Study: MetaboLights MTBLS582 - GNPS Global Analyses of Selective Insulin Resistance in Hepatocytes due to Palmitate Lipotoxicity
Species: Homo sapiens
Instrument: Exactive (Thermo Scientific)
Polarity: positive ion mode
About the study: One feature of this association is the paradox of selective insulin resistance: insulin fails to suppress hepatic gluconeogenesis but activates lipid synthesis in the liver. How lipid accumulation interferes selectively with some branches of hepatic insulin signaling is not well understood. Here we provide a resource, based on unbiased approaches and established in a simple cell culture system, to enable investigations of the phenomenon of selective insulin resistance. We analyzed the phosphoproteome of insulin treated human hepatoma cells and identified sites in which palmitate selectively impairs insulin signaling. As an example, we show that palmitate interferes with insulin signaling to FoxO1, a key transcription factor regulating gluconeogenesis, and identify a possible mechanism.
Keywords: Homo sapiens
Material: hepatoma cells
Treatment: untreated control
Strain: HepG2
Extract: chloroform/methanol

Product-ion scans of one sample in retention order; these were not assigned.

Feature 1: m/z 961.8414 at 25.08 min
83.0863|25, 95.0861|22, 97.1019|26, 109.1023|21, 135.1169|21
226.9534|25, 323.2542|118, 336.9287|23, 339.2918|83, 365.3023|590
619.5269|431, 661.5377|1000, 705.5872|160

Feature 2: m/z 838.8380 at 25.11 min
90.9774|124, 158.9638|209, 226.9512|1000, 294.9388|32, 362.9265|214
430.9109|31, 577.6066|20, 655.6198|87, 779.6119|31, 838.8441|27

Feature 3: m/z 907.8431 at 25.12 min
226.9509|30, 307.3106|405, 308.2946|1000, 325.3211|436, 589.5663|338

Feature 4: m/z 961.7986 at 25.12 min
83.0861|7, 92.1045|12, 93.0707|8, 135.1159|7, 226.9510|10
234.0899|8, 265.2529|7, 323.2559|37, 339.2893|31, 365.3023|246
619.5268|195, 661.5373|359, 705.5898|72, 961.8047|1000

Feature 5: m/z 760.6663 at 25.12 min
80.9486|34, 90.9773|127, 91.0580|44, 120.9400|31, 125.0001|33
158.1505|29, 158.9638|145, 167.0555|69, 179.1720|30, 184.0732|1000
216.9230|302, 222.7481|28, 226.9515|371, 229.1099|32, 299.0608|55
301.0580|62, 339.9152|32, 352.8958|35, 359.0252|36, 384.3255|190
401.3510|129, 431.0838|34

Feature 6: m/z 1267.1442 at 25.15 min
117.0702|24, 122.0201|25, 131.0854|33, 183.2348|21, 197.9494|23
207.8068|25, 212.0291|22, 384.3267|147, 385.3281|151, 401.3529|111
580.0938|25, 670.6104|1000, 757.2412|26, 990.4129|27, 1145.2509|25

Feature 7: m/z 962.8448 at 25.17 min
87.0448|43, 97.1020|47, 121.1007|53, 132.0194|39, 144.8226|46
151.0928|42, 221.1775|47, 250.0958|52, 275.8807|50, 333.3563|53
339.2879|85, 358.7145|51, 365.3030|532, 366.3056|311, 572.6208|53
619.5326|225, 620.5332|520, 661.5405|526, 662.5410|1000, 706.5935|175

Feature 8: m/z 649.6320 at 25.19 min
100.1126|262, 117.1389|36, 252.2694|107, 253.2715|55, 264.2684|1000
265.2719|775, 282.2785|149, 283.2830|102, 366.3740|110, 383.3993|433

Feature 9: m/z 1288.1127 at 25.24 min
687.5789|629, 705.5880|76, 987.8452|385, 1288.1118|1000

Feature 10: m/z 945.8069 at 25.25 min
90.9774|16, 92.1044|11, 95.0865|14, 109.1013|18, 113.9297|11
213.2707|12, 226.9521|48, 262.7482|12, 290.8488|13, 323.2567|57
339.2896|28, 471.1189|13, 645.5426|205, 650.8499|14, 661.5394|140
945.8091|1000

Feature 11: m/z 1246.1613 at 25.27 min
90.9769|21, 100.1126|353, 117.1386|38, 226.9509|21, 364.3568|280
381.3835|1000, 645.6293|914

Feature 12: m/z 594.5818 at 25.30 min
282.2794|21, 309.3261|29, 310.3096|1000, 311.3163|157, 327.3363|30
328.3181|143
